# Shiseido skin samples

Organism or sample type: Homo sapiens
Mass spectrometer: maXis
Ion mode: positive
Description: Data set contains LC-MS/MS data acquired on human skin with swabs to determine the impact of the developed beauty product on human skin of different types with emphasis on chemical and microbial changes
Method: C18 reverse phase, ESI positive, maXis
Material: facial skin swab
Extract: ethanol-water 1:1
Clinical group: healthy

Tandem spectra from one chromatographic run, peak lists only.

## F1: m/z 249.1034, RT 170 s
90.9790|11,
107.0499|71,
146.0687|71,
159.0777|100,
163.0055|30,
173.0627|29,
174.0647|43,
186.0562|32,
190.0697|43,
193.1485|72,
206.0947|24,
214.9169|13,
215.1029|25,
216.0779|31,
219.1003|11,
221.0753|45,
221.1270|35,
230.9961|49,
231.0979|29,
231.2154|58,
234.0961|78,
239.1202|55

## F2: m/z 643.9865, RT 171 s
180.1237|40,
189.0418|63,
211.1445|43,
249.1028|69,
251.0201|38,
259.1708|52,
322.8828|63,
325.0939|51,
354.9151|42,
377.7563|49,
379.1760|47,
385.1953|53,
449.5511|49,
511.1591|45,
513.3698|66,
554.1683|59,
559.0538|100,
575.2106|42,
597.1840|43,
610.7642|51,
613.2045|44,
642.3333|56

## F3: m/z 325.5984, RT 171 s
98.9789|38,
121.0269|20,
170.9911|36,
181.0501|48,
187.0744|25,
204.0509|31,
209.0463|32,
224.0829|19,
231.0965|26,
241.0856|33,
250.0718|25,
262.0091|32,
262.0492|23,
267.0684|22,
272.9944|29,
291.1071|21,
296.9627|34,
303.1040|21,
304.1312|28,
305.0933|100,
308.9112|22,
314.1020|50

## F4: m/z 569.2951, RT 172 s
131.0731|13,
163.0384|11,
199.1078|13,
201.0880|13,
249.1118|100,
250.1211|17,
267.1191|28,
293.1389|17,
297.0352|10,
309.0354|10,
341.0556|13,
352.2502|12,
362.0335|18,
410.8443|10,
430.0942|12,
475.8360|15,
497.4671|14,
521.0955|11,
524.8160|10,
538.4971|13,
539.1257|11,
567.0884|12

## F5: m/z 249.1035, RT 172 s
97.0287|70,
130.0741|69,
131.0853|44,
144.0869|37,
145.0685|82,
170.0714|25,
171.0779|52,
172.0491|66,
173.0937|68,
176.8991|47,
179.1099|46,
183.0419|34,
185.0918|52,
187.0827|45,
191.9413|33,
194.9000|62,
199.0718|58,
204.0792|100,
205.0787|56,
217.0800|32,
229.9974|48,
231.0973|46

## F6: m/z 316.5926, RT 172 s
98.9754|27,
130.0607|29,
173.0555|23,
181.0877|21,
189.0970|24,
199.0461|33,
205.0786|33,
225.0123|29,
230.1132|30,
239.0705|32,
248.0793|23,
250.1180|20,
265.9871|21,
267.9093|25,
271.0462|21,
276.0662|22,
290.9616|21,
294.0668|29,
301.1508|33,
305.0908|100,
306.1000|23,
314.0975|62

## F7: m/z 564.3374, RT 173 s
97.0628|23,
131.0694|28,
133.0825|45,
183.1032|30,
203.1284|24,
239.1928|38,
291.0436|33,
309.0594|24,
320.8867|33,
323.0391|32,
354.8179|34,
386.4329|29,
416.0220|29,
417.1242|24,
452.8267|25,
469.4236|36,
480.4844|25,
502.9306|28,
505.1312|46,
505.1569|36,
546.9594|28,
547.3277|100

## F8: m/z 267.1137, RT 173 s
158.0641|4,
159.0844|4,
163.0992|4,
169.0616|3,
175.0757|4,
185.0603|4,
187.0734|11,
189.0877|7,
190.0723|3,
194.9163|5,
204.0820|5,
205.0861|4,
209.0485|3,
215.0731|4,
221.1141|3,
230.9316|3,
246.0606|4,
249.1122|100,
250.1134|20,
250.2812|4,
251.1554|3,
251.1989|3

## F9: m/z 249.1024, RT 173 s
82.0267|47,
129.0682|36,
159.0860|34,
162.0623|64,
175.1077|37,
184.9346|34,
187.0840|42,
188.0797|29,
189.0521|56,
189.0881|45,
190.0899|54,
191.0584|29,
192.0779|45,
200.9425|65,
204.8534|10,
218.1575|72,
219.1021|100,
221.1195|36,
232.9277|34,
234.0880|46,
239.9304|36

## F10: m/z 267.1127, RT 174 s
149.0926|3,
156.0620|3,
170.0702|3,
173.0539|4,
181.0867|4,
185.0566|3,
187.0755|7,
188.0709|3,
189.0968|3,
192.0750|6,
201.0048|3,
216.0760|4,
219.0977|5,
221.1064|3,
226.9050|3,
231.1090|3,
232.1039|3,
237.1053|5,
248.1753|4,
249.1120|100,
250.1173|17,
257.0878|7

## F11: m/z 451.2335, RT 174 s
115.0538|36,
151.0505|70,
194.8186|14,
199.0379|70,
203.0751|100,
204.0503|70,
249.1033|17,
266.1422|27,
303.1265|39,
315.1671|52,
354.7965|34,
357.2359|44,
378.0724|57,
394.0672|33,
412.8586|60,
430.1321|28

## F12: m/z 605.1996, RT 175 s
123.0390|79,
185.1180|55,
219.0888|69,
233.0768|34,
264.1331|50,
295.0775|63,
366.0600|41,
393.3015|48,
427.1517|62,
443.1685|36,
464.7593|64,
504.1672|42,
507.4877|82,
533.8497|50,
535.1490|100,
550.7696|64,
561.0493|59,
561.1625|43,
587.1344|66,
603.1638|36,
603.2180|40,
603.4020|60

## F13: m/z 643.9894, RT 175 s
181.0504|51,
197.0989|60,
380.9713|68,
409.0516|46,
443.2421|42,
463.1420|50,
486.4180|29,
498.8540|58,
510.9428|36,
513.4752|65,
532.2291|35,
534.8138|49,
552.3355|100,
556.9048|52,
572.9998|67,
589.2728|35,
601.1653|40,
606.4707|67,
608.7200|54,
609.0104|36,
634.3931|19,
641.1989|64

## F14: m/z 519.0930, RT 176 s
126.9459|48,
200.1393|50,
229.0009|44,
235.0058|53,
257.0771|48,
284.1868|35,
321.0739|40,
374.1755|37,
380.8676|53,
413.9239|49,
415.7055|43,
449.3532|57,
454.9359|41,
457.1428|37,
463.3638|47,
480.8270|49,
498.4828|100,
503.0251|43,
507.5041|87,
508.0162|52,
509.8886|36,
510.1505|65

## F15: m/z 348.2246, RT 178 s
206.9834|12,
229.1432|100,
251.0817|10,
291.9207|14,
294.9388|11,
297.9615|20,
311.2184|9,
313.0981|7,
326.1522|20,
327.0850|13,
328.1732|11,
345.1301|5

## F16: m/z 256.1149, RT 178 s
149.1283|44,
182.9582|13,
188.9004|47,
189.0376|29,
207.0574|26,
218.8850|28,
228.0537|42,
233.0307|31,
233.0697|12,
236.9487|100

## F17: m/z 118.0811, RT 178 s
100.0219|16,
106.5243|17,
118.0829|100

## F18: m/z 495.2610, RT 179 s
151.0083|51,
181.0477|88,
202.1020|56,
219.1033|55,
237.1052|60,
249.0564|47,
290.0332|49,
291.1011|63,
296.1363|64,
296.8427|82,
297.1457|71,
325.1071|45,
330.1450|70,
334.8121|37,
343.0969|66,
361.8537|57,
431.9898|100,
438.4128|75,
438.8690|60,
487.3503|37,
488.8041|82,
492.1800|40

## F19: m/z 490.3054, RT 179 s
87.0451|21,
103.0757|19,
133.0851|25,
191.1265|15,
235.1506|18,
266.9710|18,
269.8344|19,
295.8206|18,
310.9109|19,
384.7520|16,
417.1172|15,
418.8018|16,
418.8716|20,
429.2577|16,
431.0092|15,
442.1331|16,
444.1275|12,
462.9465|17,
473.2945|100,
474.2981|36,
475.3055|38,
488.0738|12

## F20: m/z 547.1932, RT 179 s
167.0204|69,
239.1649|46,
337.8643|39,
339.8009|79,
350.8816|43,
350.9177|46,
384.4304|47,
394.2955|50,
397.6723|39,
410.7386|46,
411.8357|46,
442.8029|63,
443.5388|69,
453.2971|50,
470.1715|68,
472.1039|69,
491.3944|57,
508.9709|46,
533.5240|100,
539.4285|29,
540.8295|32,
545.1951|25

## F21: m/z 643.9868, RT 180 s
150.9872|55,
202.0091|59,
211.7605|12,
278.9937|62,
279.2458|13,
377.9969|45,
404.4905|37,
470.1590|16,
484.4598|19,
513.7376|31,
516.9562|100,
538.7544|19,
545.8979|55,
550.1953|31,
556.3442|44,
556.4696|16,
557.1282|61,
577.1935|31,
577.9548|35,
614.1229|41,
624.3061|27,
641.3243|20

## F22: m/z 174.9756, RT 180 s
108.0579|83,
111.8703|22,
156.9587|100,
170.9653|72

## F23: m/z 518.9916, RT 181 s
251.0176|40,
282.0877|30,
307.0820|30,
317.9463|24,
319.9301|24,
330.8475|26,
395.4828|27,
406.9221|25,
407.8281|19,
415.3535|38,
429.3372|24,
431.9039|34,
448.8464|27,
472.4755|26,
476.5062|30,
498.4869|24,
501.1206|36,
507.5037|100,
508.0258|25,
516.1577|22,
516.2852|24,
517.2678|22

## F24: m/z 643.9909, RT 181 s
219.1019|86,
280.1655|57,
308.9095|62,
353.9720|69,
413.1111|20,
416.7543|55,
454.9616|38,
461.1464|44,
479.1136|50,
486.8228|68,
509.0185|69,
528.9232|18,
539.1998|48,
557.2461|17,
561.9889|62,
579.1968|59,
584.1815|52,
599.2102|100,
601.2233|33,
601.4668|58,
610.8304|24,
613.2051|34

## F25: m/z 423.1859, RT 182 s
131.0485|5,
137.0559|5,
163.0768|11,
167.0695|100,
168.0708|9,
177.0953|4,
179.0685|7,
181.0881|5,
187.1141|4,
193.0856|20,
194.0920|9,
219.1000|5,
233.1105|4,
237.1130|8,
287.0789|4,
320.0757|5,
355.1490|14,
358.3620|3,
376.8590|3,
387.1826|9,
404.9954|4,
405.1891|21

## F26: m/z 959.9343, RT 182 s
164.0711|100,
247.0035|67,
287.1247|57,
357.0579|56,
523.2393|61,
597.8816|62,
621.1437|65,
627.8762|87,
641.1269|48,
643.9222|72,
684.7377|50,
790.0066|58,
849.0661|84,
858.0715|78,
877.0918|83,
886.0790|55,
890.8230|54,
898.9275|47,
906.6877|61,
941.4947|49,
943.4764|46,
958.0068|53

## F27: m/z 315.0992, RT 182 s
121.0999|30,
133.0445|51,
145.0322|46,
149.0594|45,
167.0703|91,
186.0258|33,
191.0609|51,
209.0188|79,
225.0797|51,
227.0301|34,
231.0779|49,
232.0937|61,
237.0759|48,
240.0827|48,
250.0490|21,
253.0728|26,
276.0282|26,
283.0520|33,
294.9679|52,
297.0981|100,
306.0981|24,
307.2538|69

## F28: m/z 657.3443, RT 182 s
151.0837|75,
167.0685|37,
175.1546|73,
273.0209|72,
330.2601|57,
370.9868|46,
451.0976|71,
459.8143|65,
468.0963|43,
479.7684|38,
489.7982|41,
494.1046|87,
504.9744|69,
545.1838|56,
562.1121|71,
564.2396|78,
580.1582|56,
611.1897|55,
615.7577|33,
629.2733|40,
644.3450|100,
649.1122|55

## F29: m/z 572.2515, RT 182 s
131.0461|32,
167.0704|100,
168.0661|30,
181.0860|28,
182.0732|29,
186.0620|30,
187.0730|25,
219.1015|38,
240.8489|37,
325.8243|29,
382.9079|33,
387.1877|27,
394.8303|35,
405.2095|25,
420.7570|27,
423.1995|87,
424.1967|28,
437.1540|32,
441.3070|30,
443.4585|38,
531.0050|31,
545.9525|27

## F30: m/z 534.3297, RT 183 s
103.0745|41,
117.0909|9,
133.0839|37,
147.0992|11,
177.1115|14,
178.1131|6,
191.1261|5,
192.1284|5,
235.1497|5,
283.1808|5,
309.1936|5,
329.4061|5,
351.3637|5,
371.2226|6,
446.8744|5,
470.8969|8,
473.3210|9,
507.9933|5,
517.3206|100,
518.3306|20,
519.3118|7,
521.0121|6

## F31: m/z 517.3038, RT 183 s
89.0577|14,
103.0744|44,
117.0851|15,
133.0844|92,
134.0851|14,
147.0988|100,
163.0471|22,
165.1105|14,
177.1174|50,
191.1260|49,
221.1431|20,
239.1476|13,
240.1495|15,
263.1491|13,
288.0092|14,
327.1992|21,
385.2415|16,
431.0460|18,
472.8240|13,
492.8995|14,
498.4919|35,
508.4884|14

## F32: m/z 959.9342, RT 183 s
231.1366|40,
371.1046|35,
397.8879|86,
421.3907|59,
496.6727|100,
502.0608|61,
603.2044|40,
603.8670|31,
603.9719|39,
604.6951|39,
689.2200|39,
700.5848|61,
703.9888|89,
730.8579|57,
733.0938|39,
780.2236|48,
817.7890|54,
882.8657|39,
922.9871|60,
927.8011|62,
955.3143|29,
958.0402|89

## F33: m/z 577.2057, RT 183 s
103.0390|27,
129.0976|41,
163.0442|26,
169.0975|27,
182.0682|26,
225.1104|23,
230.1118|36,
268.9220|36,
282.8225|25,
331.2166|30,
345.1302|33,
373.7488|40,
388.8981|27,
389.8898|26,
397.1576|36,
419.9758|28,
447.0968|32,
482.8168|23,
493.8394|48,
500.8302|24,
520.9886|25,
575.2124|100

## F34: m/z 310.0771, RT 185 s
97.0247|42,
129.0707|42,
151.9808|47,
155.1080|48,
164.0433|43,
183.0641|50,
203.1254|46,
209.0380|49,
210.0545|64,
215.0720|61,
219.0194|45,
221.9225|44,
227.0754|54,
228.0641|49,
232.9290|49,
235.0932|100,
237.0763|50,
240.0302|45,
259.0731|67,
268.0856|54,
283.9002|71,
291.1151|54

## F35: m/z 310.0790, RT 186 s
153.0960|42,
174.0352|71,
181.0549|79,
195.9183|65,
196.1418|44,
217.0819|68,
235.0491|86,
242.0651|63,
242.9143|86,
263.0882|57,
265.0676|53,
268.0007|66,
274.8853|64,
276.9168|49,
280.7768|100,
288.8376|59,
291.0555|95,
292.9680|64,
293.1959|78,
300.9066|81,
301.0469|63

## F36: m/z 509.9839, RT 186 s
245.0767|17,
250.9302|16,
254.9951|18,
263.0773|20,
287.9716|20,
303.2589|20,
320.9149|23,
355.1396|24,
377.9891|19,
404.4622|19,
416.1308|26,
432.8180|26,
442.4859|25,
450.8312|19,
475.3175|23,
480.9829|18,
481.4882|19,
498.4927|95,
499.4649|22,
499.9980|33,
507.4938|100,
507.9948|46

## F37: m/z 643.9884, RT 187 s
285.8951|94,
295.1842|95,
311.1830|51,
323.3831|70,
385.1192|82,
413.3308|72,
425.8676|100,
446.4125|50,
472.2363|67,
482.2325|67,
502.8282|91,
524.3132|95,
526.0538|94,
526.8367|73,
561.0801|22,
568.7773|62,
590.0198|68,
591.2623|63,
598.7637|21,
599.2185|28,
599.2900|37,
605.0049|39

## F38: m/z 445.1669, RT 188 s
133.0509|27,
156.0129|49,
208.0071|45,
280.9332|35,
283.1033|31,
317.1177|24,
338.8098|38,
365.8911|49,
376.8279|33,
378.8520|40,
379.9100|34,
380.9085|24,
382.9576|36,
396.8531|39,
402.9135|28,
413.1342|26,
413.3631|32,
420.8334|26,
425.2174|40,
442.7903|44,
443.1227|27,
443.2553|100

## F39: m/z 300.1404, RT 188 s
137.0625|78,
143.9422|14,
163.0330|51,
181.0464|99,
197.1145|57,
205.0381|59,
207.0499|85,
209.0390|100,
234.1052|57,
253.0988|37,
265.0970|98,
266.9431|71,
267.0905|32,
270.9152|42,
273.0996|63,
278.1359|60,
287.3144|13,
292.9312|89,
297.1894|39

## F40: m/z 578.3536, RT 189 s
103.0403|34,
103.0745|44,
147.1055|41,
175.0358|31,
243.8675|64,
257.1791|52,
312.1026|34,
352.3220|43,
378.3809|40,
390.8688|40,
401.2517|37,
404.2521|28,
413.1710|31,
461.9953|33,
510.7021|34,
540.3299|60,
549.7767|55,
554.0320|40,
560.2086|42,
561.3444|100,
575.1991|29,
576.2277|77

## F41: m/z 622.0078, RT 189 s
228.9137|33,
289.9396|32,
289.9858|23,
290.0005|29,
291.9394|22,
307.1511|21,
349.9647|34,
351.9612|34,
353.9596|30,
373.9628|30,
393.9735|63,
394.9516|29,
413.9825|50,
415.9460|29,
452.8784|21,
466.9375|33,
495.9947|31,
540.0068|100,
546.0626|30,
558.0316|53,
585.0804|31,
620.3447|22

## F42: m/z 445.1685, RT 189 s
121.0652|13,
163.0601|20,
189.0460|16,
202.1113|19,
253.9100|24,
258.1997|14,
263.9480|24,
282.9335|19,
314.8950|15,
316.0421|14,
318.8398|11,
320.7917|8,
358.1708|8,
402.7766|3,
406.8668|4,
410.8366|21,
426.3130|17,
443.2407|100

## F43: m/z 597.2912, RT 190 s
246.1384|35,
314.8405|42,
336.0376|40,
351.0914|34,
358.7433|25,
372.1213|45,
397.1005|44,
409.9044|41,
417.0454|35,
442.7126|23,
460.5304|24,
469.2740|43,
475.9614|28,
496.1949|33,
519.3774|25,
539.3054|100,
540.2986|34,
559.0497|32,
567.2910|23,
581.2092|24,
594.1967|24,
595.2203|93

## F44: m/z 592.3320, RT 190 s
133.0829|58,
147.1055|79,
191.0877|65,
271.1009|95,
293.8715|56,
316.8537|46,
343.8625|44,
431.3431|62,
447.9679|64,
448.0759|50,
449.0349|65,
461.1794|100,
496.8859|45,
517.1673|51,
519.9440|88,
529.8024|42,
543.1211|56,
547.4480|61,
563.8093|52,
575.3253|50,
582.9742|69,
585.0406|61

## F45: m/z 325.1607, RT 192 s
139.0461|62,
183.0871|67,
185.1144|92,
185.2317|12,
227.1240|28,
249.0309|93,
259.0929|31,
264.1416|49,
267.1766|57,
296.1153|46,
296.8739|51,
299.1346|70,
302.2997|21,
307.1851|63,
322.6637|100,
322.9418|31,
323.1393|64,
323.1758|67

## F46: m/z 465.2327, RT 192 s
173.0769|32,
196.9917|35,
314.8497|29,
323.0803|35,
336.8629|38,
374.8079|23,
375.8218|26,
386.8846|28,
389.8013|24,
392.8281|52,
393.8216|26,
395.1025|31,
414.8611|42,
421.2125|29,
426.8486|35,
429.2293|39,
445.2543|28,
446.8650|42,
448.8579|31,
449.2274|38,
462.2364|100,
462.7367|77

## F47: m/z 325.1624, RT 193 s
119.0955|57,
123.0773|76,
123.1190|81,
157.0677|84,
172.0041|58,
253.0344|77,
257.0770|100,
259.1762|16,
314.3884|78

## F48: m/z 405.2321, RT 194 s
89.0592|14,
135.0449|13,
141.0891|18,
221.1115|11,
232.1295|26,
238.8592|21,
251.0815|13,
271.1556|16,
274.8941|15,
301.8955|18,
314.8484|12,
315.1127|18,
324.2135|17,
334.8579|14,
341.8770|12,
345.3552|16,
359.2524|16,
360.1955|11,
365.9104|18,
368.8919|11,
387.1421|13,
405.2359|100

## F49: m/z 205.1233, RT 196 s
145.0154|46,
178.1218|100,
186.0477|62,
188.9709|60

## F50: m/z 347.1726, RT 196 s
89.0578|77,
209.1416|40,
219.0595|38,
275.9232|54,
290.9316|29,
295.8718|56,
300.8839|62,
305.0272|62,
313.0316|39,
313.0876|65,
318.0748|46,
328.3897|81,
329.1951|53,
331.0489|53,
344.6823|100

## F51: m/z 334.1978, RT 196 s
89.0593|24,
103.0735|100,
133.0877|41,
134.9948|26,
147.1022|41,
149.0598|27,
149.0819|21,
164.1085|22,
173.0961|24,
181.0491|42,
225.9212|22,
235.1516|20,
247.8985|39,
254.8771|21,
260.9124|33,
283.1832|22,
292.1208|23,
297.8970|23,
298.8800|21,
304.0953|20,
312.9236|22,
322.9245|29

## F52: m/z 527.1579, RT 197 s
99.0434|4,
109.0340|4,
181.0488|100,
182.0499|4,
185.0796|15,
199.0614|13,
233.0781|3,
263.9097|4,
275.0930|4,
293.1027|3,
325.0945|8,
331.0685|3,
333.9644|4,
343.1018|17,
372.8274|3,
377.8850|3,
406.4167|4,
413.9464|4,
421.9826|4,
494.1080|5,
500.2891|3,
505.9086|3

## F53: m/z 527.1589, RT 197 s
179.0755|5,
181.0487|100,
182.0537|5,
185.0814|14,
195.0737|6,
199.0604|12,
275.1046|7,
311.1230|5,
312.0852|5,
318.8781|8,
332.9469|9,
340.8974|5,
343.0962|8,
345.1047|5,
350.9127|10,
355.1466|8,
395.7874|8,
406.8387|7,
423.4693|9,
429.8506|5,
516.5097|5,
525.2599|5

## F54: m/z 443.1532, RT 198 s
89.0570|52,
155.0699|51,
233.0774|100,
234.0856|59,
234.1304|73,
249.0598|57,
277.0379|69,
287.0571|52,
296.8421|67,
341.8832|51,
342.8294|52,
343.3253|93,
393.2163|83,
402.8260|68,
403.8252|51,
408.1665|52,
413.3486|52,
417.6709|54,
425.3082|55,
425.8281|79,
426.8314|53,
427.2291|68

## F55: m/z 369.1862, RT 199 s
107.0714|38,
133.0854|39,
147.0949|36,
166.0913|39,
166.9833|38,
179.1845|37,
207.0568|39,
232.1310|53,
237.9479|42,
243.1173|43,
249.8672|44,
253.1758|60,
263.8826|40,
315.3417|49,
317.2182|37,
333.8636|49,
337.2620|45,
348.1170|37,
349.9209|42,
358.7145|45,
359.2103|52,
367.2008|100

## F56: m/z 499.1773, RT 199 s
89.0582|26,
104.0406|26,
151.0367|100,
165.0687|24,
169.0512|59,
177.1148|36,
186.0841|34,
225.0086|28,
234.0802|33,
263.0751|24,
271.9167|23,
299.9227|23,
313.0924|66,
326.1585|23,
368.3839|31,
404.9580|23,
448.9380|30,
449.2398|29,
480.4924|31,
489.9887|23,
496.7946|25,
497.2137|34

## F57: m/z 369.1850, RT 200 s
103.0738|65,
133.0874|51,
174.1316|45,
177.0294|45,
233.1343|52,
233.1502|43,
260.9171|50,
267.9055|54,
276.8810|70,
297.8672|55,
299.9376|41,
308.8501|45,
309.1917|47,
309.2371|39,
325.0658|49,
329.8950|55,
334.9382|40,
358.2173|54,
365.6501|39,
366.1086|100,
366.6948|68,
367.2132|47

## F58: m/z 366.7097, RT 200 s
104.0790|80,
199.0242|48,
202.9460|54,
250.1530|72,
251.1327|100,
254.1336|79,
265.1108|53,
267.1543|42,
291.1132|36,
300.9193|43,
305.1483|68,
305.2542|47,
309.1643|62,
313.1068|51,
318.9037|46,
320.0847|63,
335.9209|86,
347.1839|41,
348.9622|39,
365.1411|86,
365.1854|64,
366.7061|94

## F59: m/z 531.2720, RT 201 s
133.0842|27,
177.1097|35,
261.1201|27,
319.9265|33,
327.1849|32,
343.7857|28,
359.8609|41,
388.3176|34,
388.8886|34,
397.9201|25,
433.6825|29,
449.2712|26,
454.7923|25,
479.1391|26,
488.8739|47,
497.2119|25,
498.4930|100,
507.5123|45,
508.0019|34,
510.0159|41,
520.7988|36,
521.3464|25

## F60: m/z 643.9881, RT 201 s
197.0908|53,
207.0553|51,
221.1167|38,
225.1264|15,
232.9288|59,
268.8473|51,
271.0760|57,
292.1111|47,
346.2070|51,
444.4061|74,
445.0162|29,
466.3708|57,
475.8250|50,
482.7622|100,
489.0610|40,
500.1187|62,
518.7830|77,
535.7971|43,
598.2410|51,
599.8239|39,
626.8472|62,
641.3758|43
